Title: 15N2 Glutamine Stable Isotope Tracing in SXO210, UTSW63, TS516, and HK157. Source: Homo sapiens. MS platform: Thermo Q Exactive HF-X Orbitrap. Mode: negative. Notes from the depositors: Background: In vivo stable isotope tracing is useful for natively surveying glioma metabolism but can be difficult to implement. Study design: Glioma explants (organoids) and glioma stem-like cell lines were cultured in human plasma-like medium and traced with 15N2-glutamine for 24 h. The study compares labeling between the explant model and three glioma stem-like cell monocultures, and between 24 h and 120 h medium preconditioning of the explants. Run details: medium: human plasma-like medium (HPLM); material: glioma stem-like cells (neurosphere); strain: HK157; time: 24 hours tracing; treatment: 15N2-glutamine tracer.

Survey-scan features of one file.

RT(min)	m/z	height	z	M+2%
1.74	100.965	1.4e6	-	-
1.76	98.949	2.1e8	1	42
1.76	100.927	1.4e6	-	-
1.78	98.949	2.5e8	1	34
1.78	220.887	1.9e6	-	-
1.78	100.964	1.5e6	-	-
1.78	222.884	1.3e6	-	-
1.78	236.861	1.1e6	-	-
1.80	100.928	1.1e6	-	-
1.81	98.949	1.8e8	-	-
1.81	213.964	4.3e6	-	-
1.87	185.010	4.1e6	-	-
1.87	73.029	2.5e6	-	-
1.89	212.021	6.2e6	-	-
1.89	207.012	1.9e6	1	4
1.91	242.176	3.8e6	1	-
1.91	155.001	2.9e6	-	-
1.91	73.029	2.8e6	-	-
1.91	135.945	2.7e6	-	-
1.91	76.970	1.7e6	-	-
1.93	129.055	1.7e6	1	-
1.97	124.999	4.1e7	1	1
1.97	168.989	1.3e7	-	-
1.97	94.980	1.1e7	-	-
1.97	115.076	9.7e6	1	-
1.97	135.945	2.9e6	-	-
1.97	73.029	2.6e6	-	-
1.97	248.080	2.5e6	2	-
1.97	172.958	2.1e6	-	-
1.97	126.002	1.5e6	1	-
2.01	124.999	1.8e7	1	1
2.01	115.076	1.6e7	1	-
2.03	94.981	1.0e7	-	-
2.03	223.037	3.7e6	-	-
2.05	73.029	2.8e6	-	-
2.05	164.010	2.7e6	-	-
2.05	204.124	1.1e6	1	-
2.06	94.980	1.0e7	-	-
2.08	168.989	1.4e7	-	-
2.08	101.061	2.6e6	-	-
2.12	87.045	1.1e6	-	-
2.14	229.048	3.5e6	-	-
2.14	73.029	3.0e6	-	-
2.20	124.999	6.3e6	-	-
2.20	73.029	3.0e6	-	-
2.20	109.004	2.2e6	-	-
2.26	94.980	6.7e6	-	-
2.26	156.990	8.6e5	-	-
2.28	172.958	1.1e6	-	-
2.30	181.015	8.7e5	1	-
2.32	94.981	7.1e6	1	-
2.32	87.045	9.8e5	-	-
2.34	124.999	1.2e7	1	-
2.36	73.029	3.0e6	-	-
2.36	208.026	1.3e6	-	-
2.38	212.021	5.8e6	-	-
2.38	164.010	2.5e6	-	-
2.38	119.035	1.1e6	-	-
2.38	156.990	9.0e5	-	-
2.40	168.989	1.4e7	-	-
2.40	124.999	1.2e7	1	-
2.40	94.980	8.6e6	-	-
2.40	229.048	3.8e6	-	-
2.40	223.037	3.5e6	-	-
2.41	172.958	1.6e6	-	-
2.47	73.029	2.7e6	-	-
2.49	212.021	5.9e6	-	-
2.51	94.980	8.3e6	-	-
2.53	134.007	2.4e6	-	-
2.53	172.958	1.7e6	-	-
2.55	94.981	8.9e6	-	-
2.55	229.048	4.1e6	-	-
2.55	223.037	3.9e6	-	-
2.55	164.010	2.5e6	-	-
2.55	135.945	2.0e6	-	-
2.55	76.970	1.4e6	-	-
2.55	208.026	1.4e6	-	-
2.55	166.054	7.9e5	-	-
2.57	73.029	2.9e6	-	-
2.57	136.999	1.4e6	-	-
2.63	94.980	7.9e6	-	-
2.73	73.029	3.0e6	-	-
2.73	156.991	8.9e5	-	-
2.73	166.054	7.8e5	-	-
2.75	168.989	1.3e7	-	-
2.75	94.980	8.8e6	-	-
2.77	94.980	8.5e6	-	-
2.77	135.945	2.0e6	-	-
2.86	172.958	2.0e6	-	-
2.88	94.980	8.9e6	-	-
2.88	101.061	3.2e6	-	-
2.94	124.999	1.4e7	-	-
2.94	94.980	1.0e7	-	-
2.94	136.015	5.7e6	-	-
2.94	229.048	4.4e6	-	-
2.94	185.010	4.2e6	-	-
2.94	223.037	3.9e6	-	-
2.94	155.001	2.8e6	-	-
2.94	164.010	2.7e6	-	-
2.94	208.026	1.5e6	-	-
